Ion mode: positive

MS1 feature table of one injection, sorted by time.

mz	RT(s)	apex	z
117.959	728	8.9e0	-
349.299	729	2.9e1	-
223.994	729	1.4e1	-
327.259	730	1.3e1	-
101.074	730	1.2e1	-
115.966	731	2.7e1	-
142.999	731	9.1e0	-
143.964	732	3.1e1	-
263.244	732	1.1e1	-
171.997	732	1.0e1	-
513.305	733	1.1e1	-
480.313	733	2.7e1	-
140.959	733	1.2e1	-
100.013	734	1.5e1	-
335.271	734	2.2e1	-
113.018	735	2.3e1	-
182.968	735	1.8e1	-
140.999	735	1.6e1	-
145.960	735	1.4e1	-
336.301	735	1.4e1	-
241.889	736	1.9e1	-
327.250	736	9.0e0	-
139.992	736	4.9e1	-
240.103	736	1.5e1	-
153.970	736	9.1e0	-
159.970	736	9.1e0	-
126.961	736	9.1e0	-
184.990	738	4.3e1	-
335.268	738	1.7e1	-
277.221	738	9.1e0	-
140.998	738	2.5e1	-
165.992	738	1.2e1	-
139.989	739	4.9e1	-
415.304	740	9.1e0	-
130.010	740	9.1e0	-
101.073	741	1.9e1	-
112.963	742	1.2e1	-
336.287	743	1.7e1	-
101.011	743	8.6e0	-
141.003	744	2.1e1	-
125.969	745	1.1e1	-
113.017	746	2.6e1	-
130.012	746	9.1e0	-
130.968	747	1.3e1	-
186.964	748	3.2e1	-
223.995	748	1.9e1	-
156.998	748	8.7e0	-
182.972	748	2.7e1	-
158.009	748	1.5e1	-
139.994	749	4.4e1	-
154.970	749	1.4e1	-
184.987	750	3.5e1	-
480.314	750	2.1e1	-
142.994	750	1.5e1	-
468.398	751	1.2e1	-
313.918	752	9.1e0	-
169.984	752	8.1e0	-
111.984	752	9.0e0	-
184.992	753	4.4e1	-
113.016	753	2.8e1	-
512.408	753	2.0e1	-
130.970	753	1.4e1	-
156.992	753	9.1e0	-
128.954	755	2.0e1	-
137.965	755	1.3e1	-
279.167	755	1.1e1	-
149.026	756	3.1e1	-
101.508	756	1.0e1	-
114.014	756	9.1e0	-
165.990	757	1.6e1	-
245.884	757	1.1e1	-
223.991	758	1.3e1	-
140.996	758	4.0e1	-
182.967	758	3.3e1	-
112.522	758	2.3e1	-
182.199	758	1.2e1	-
145.957	759	1.8e1	-
517.373	759	9.1e0	-
101.071	759	1.1e1	-
182.971	760	2.8e1	-
243.894	760	2.2e1	-
100.015	761	1.2e1	-
113.019	761	2.4e1	-
184.992	762	4.3e1	-
165.986	762	1.8e1	-
142.999	762	1.3e1	-
424.368	762	8.3e0	-
110.020	763	4.3e1	-
137.965	763	1.2e1	-
145.959	764	2.0e1	-
429.327	764	1.9e1	-
468.395	764	1.5e1	-
424.357	764	1.3e1	-
429.320	766	2.4e1	-
588.371	766	1.1e1	-
112.519	767	2.6e1	-
101.074	767	1.3e1	-
101.509	767	1.0e1	-
140.997	768	3.1e1	-
223.995	768	1.7e1	-
100.012	768	1.5e1	-
113.016	769	2.8e1	-
165.994	769	2.1e1	-
244.885	769	8.1e0	-
141.987	770	2.5e1	-
394.349	770	1.3e1	-
424.373	770	1.3e1	-
101.013	770	8.1e0	-
115.967	770	2.4e1	-
144.986	770	1.3e1	-
158.966	771	4.2e1	-
468.388	771	1.3e1	-
159.973	771	9.1e0	-
141.962	771	3.5e1	-
243.893	771	1.7e1	-
101.013	772	8.1e0	-
143.964	773	4.1e1	-
424.364	773	9.1e0	-
115.965	774	3.2e1	-
142.992	774	1.8e1	-
158.003	774	1.5e1	-
125.967	774	1.1e1	-
363.317	775	2.0e1	-
182.199	775	1.0e1	-
117.965	775	1.1e1	-
115.969	776	2.9e1	-
137.965	776	1.0e1	-
385.290	776	2.3e1	-
141.989	777	3.2e1	-
113.967	777	2.5e1	-
158.006	777	1.3e1	-
186.974	778	4.2e1	-
473.275	778	1.7e1	-
182.970	779	3.4e1	-
165.993	779	1.5e1	-
545.385	779	1.1e1	-
241.891	780	2.1e1	-
313.908	780	1.6e1	-
223.991	780	1.6e1	-
130.970	780	1.2e1	-
140.999	781	3.3e1	-
385.288	781	1.5e1	-
711.457	781	1.5e1	-
144.984	781	1.0e1	-
156.992	782	1.3e1	-
125.971	782	1.0e1	-
130.016	782	9.1e0	-
184.990	783	5.0e1	-
363.309	783	1.4e1	-
149.026	783	1.0e1	-
115.967	783	3.4e1	-
100.015	783	1.4e1	-
140.956	783	1.2e1	-
141.986	784	2.9e1	-
154.970	784	1.9e1	-
101.071	784	1.4e1	-
112.967	784	8.2e0	-
223.997	784	1.7e1	-
117.960	784	1.4e1	-
142.993	785	1.7e1	-
101.071	785	1.4e1	-
113.019	786	3.0e1	-
113.968	786	2.3e1	-
128.954	786	1.4e1	-
141.992	787	2.0e1	-
165.989	787	1.5e1	-
182.967	788	3.5e1	-
873.502	788	1.6e1	-
546.399	788	9.1e0	-
140.996	789	3.1e1	-
256.914	789	1.1e1	-
353.275	790	3.6e1	-
145.960	791	1.9e1	-
243.892	792	2.7e1	-
113.967	792	2.3e1	-
112.965	792	1.2e1	-
184.992	792	5.1e1	-
241.888	792	2.5e1	-
128.957	792	1.4e1	-
223.993	793	1.9e1	-
243.888	794	2.9e1	-
115.969	795	2.8e1	-
128.953	795	1.2e1	-
245.884	795	1.2e1	-
140.996	796	4.0e1	-
141.959	796	2.2e1	-
113.968	796	2.4e1	-
100.016	796	1.3e1	-
101.507	796	1.3e1	-
491.187	796	1.0e1	-
186.986	797	2.5e1	-
145.955	797	1.7e1	-
337.275	797	5.0e1	-
417.250	797	2.6e1	-
263.234	797	1.1e1	-
223.997	798	1.7e1	-
114.017	799	1.0e1	-
256.926	801	1.3e1	-
158.005	801	1.1e1	-
101.013	801	1.0e1	-
143.964	801	5.1e1	-
145.962	802	2.1e1	-
241.892	802	1.8e1	-
137.972	802	1.1e1	-
117.965	802	1.8e1	-
101.074	802	1.5e1	-
100.956	802	8.1e0	-
435.258	803	1.2e1	-
141.985	804	2.3e1	-
137.966	804	1.4e1	-
158.010	804	9.0e0	-
114.017	805	9.1e0	-
110.019	805	2.6e1	-
100.013	805	1.9e1	-
184.988	806	5.2e1	-
338.286	806	1.4e1	-
101.012	806	1.3e1	-
223.992	806	2.3e1	-
256.914	807	1.2e1	-
313.908	807	1.1e1	-
182.195	807	1.1e1	-
142.996	807	2.1e1	-
117.963	808	1.5e1	-
186.984	809	3.4e1	-
101.075	809	1.8e1	-
506.247	809	1.0e1	-
113.965	809	2.1e1	-
313.257	810	1.3e1	-
438.377	810	1.0e1	-
282.902	810	1.0e1	-
100.960	810	9.1e0	-
156.997	810	1.4e1	-
182.964	811	2.7e1	-
165.991	811	1.6e1	-
448.268	812	3.4e1	-
145.958	813	2.1e1	-
506.253	813	1.4e1	-
128.954	813	1.1e1	-
182.967	813	2.7e1	-
578.200	813	1.9e1	-
244.893	813	1.0e1	-
144.985	813	1.0e1	-
286.910	813	8.1e0	-
112.521	814	3.4e1	-
947.524	814	1.0e1	-
537.189	814	2.6e1	1
443.337	814	1.5e1	-
154.971	814	1.5e1	-
186.990	815	2.4e1	-
506.258	815	3.0e1	-
536.186	815	2.6e1	-
100.011	815	1.3e1	-
290.612	816	5.0e1	-
537.198	816	3.3e1	-
115.965	816	2.2e1	-
110.022	816	2.1e1	-
241.892	816	1.9e1	-
711.206	816	1.9e1	-
271.097	816	2.9e1	-
256.922	816	1.4e1	-
640.144	816	1.0e1	-
1021.465	817	2.3e1	-
685.124	817	1.6e1	-
449.270	817	1.2e1	-
223.995	817	2.3e1	-
539.701	817	9.1e0	-
536.196	818	2.5e1	-
291.112	818	1.8e1	-
987.514	818	1.0e1	-
541.188	818	5.3e1	-
243.888	818	3.6e1	-
291.613	818	2.4e1	-
101.072	818	2.2e1	-
511.236	819	2.4e1	2
538.181	819	1.8e1	-
687.131	819	1.0e1	-
639.135	819	2.2e1	-
300.980	820	2.2e1	-
641.126	820	1.1e1	-
658.518	820	1.0e1	-
569.148	820	9.1e0	-
186.979	821	3.5e1	-
182.967	821	3.7e1	-
140.999	822	4.1e1	-
644.507	822	8.7e0	-
271.100	822	2.2e1	-
526.441	822	9.4e0	-
101.512	823	1.2e1	-
641.111	823	1.0e1	-
115.969	824	3.3e1	-
313.911	824	1.1e1	-
223.991	825	2.4e1	-
834.616	825	1.3e1	-
114.018	825	1.0e1	-
137.965	825	1.0e1	-
417.241	825	9.1e0	-
100.013	826	1.9e1	-
790.596	826	1.7e1	1
244.890	826	1.1e1	-
101.969	826	8.1e0	-
447.258	827	2.0e1	-
115.966	827	2.8e1	-
158.968	828	2.1e1	-
313.921	828	1.2e1	-
100.963	828	8.9e0	-
140.999	828	3.5e1	-
524.372	828	2.7e1	-
156.994	828	1.2e1	-
138.983	829	1.3e1	-
101.008	829	1.0e1	-
142.990	829	1.8e1	-
399.307	829	1.6e1	-
101.507	829	1.3e1	-
140.996	830	4.4e1	-
482.408	830	1.3e1	-
424.373	831	1.2e1	-
111.983	831	1.2e1	-
156.992	831	1.5e1	-
452.411	831	1.3e1	-
117.962	832	1.4e1	-
429.326	832	1.8e1	-
746.566	832	1.7e1	-
394.362	832	1.4e1	-
165.991	833	2.4e1	-
751.512	833	1.7e1	-
385.309	834	1.1e1	-
101.070	834	1.9e1	-
101.011	834	1.0e1	-
185.991	835	9.1e0	-
702.545	836	1.1e1	-
144.987	836	1.4e1	-
138.980	837	9.1e0	-
243.890	837	4.2e1	-
313.918	837	1.2e1	-
110.019	838	2.6e1	-
158.968	838	1.9e1	-
110.022	838	2.5e1	-
284.915	839	2.4e1	-
617.420	839	1.5e1	-
101.967	839	9.1e0	-
245.885	840	2.5e1	-
125.976	840	9.1e0	-
141.987	840	4.1e1	-
186.982	840	3.2e1	-
114.015	840	1.5e1	-
156.993	840	1.1e1	-
834.617	841	1.6e1	-
113.965	841	1.5e1	-
101.509	841	1.1e1	-
182.971	842	3.1e1	-
140.999	842	4.8e1	-
157.001	842	1.5e1	-
112.519	843	3.5e1	-
100.012	843	2.0e1	-
570.459	844	1.2e1	-
101.505	844	1.0e1	-
138.978	844	9.1e0	-
337.281	844	2.7e1	-
790.591	845	1.7e1	-
100.959	846	1.1e1	-
245.886	846	2.5e1	-
241.892	847	2.3e1	-
256.925	847	1.4e1	-
101.510	847	1.3e1	-
223.993	847	2.4e1	-
137.968	848	1.4e1	-
256.910	848	1.0e1	-
101.008	848	9.1e0	-
182.967	849	3.5e1	-
335.159	849	5.0e1	-
337.149	849	2.8e1	-
141.963	849	1.9e1	-
113.967	849	1.2e1	-
570.472	849	1.2e1	-
562.532	849	9.1e0	-
115.968	850	2.5e1	-
223.988	850	2.5e1	-
101.075	850	1.6e1	-
482.420	850	1.2e1	-
138.976	851	9.1e0	-
144.987	851	1.5e1	-
443.331	851	1.1e1	-
566.571	852	1.1e1	-
113.971	853	1.5e1	-
564.564	853	1.1e1	-
140.999	853	4.0e1	-
549.424	853	3.2e1	-
145.957	853	2.7e1	-
186.983	854	4.4e1	-
549.414	854	2.5e1	-
384.199	854	1.4e1	-
137.968	854	1.2e1	-
385.195	854	1.6e1	-
182.195	854	1.1e1	-
729.485	854	8.1e0	-
733.449	855	2.7e1	-
614.495	855	1.5e1	-
114.014	855	1.2e1	-
165.995	855	1.7e1	-
634.631	855	8.3e0	-
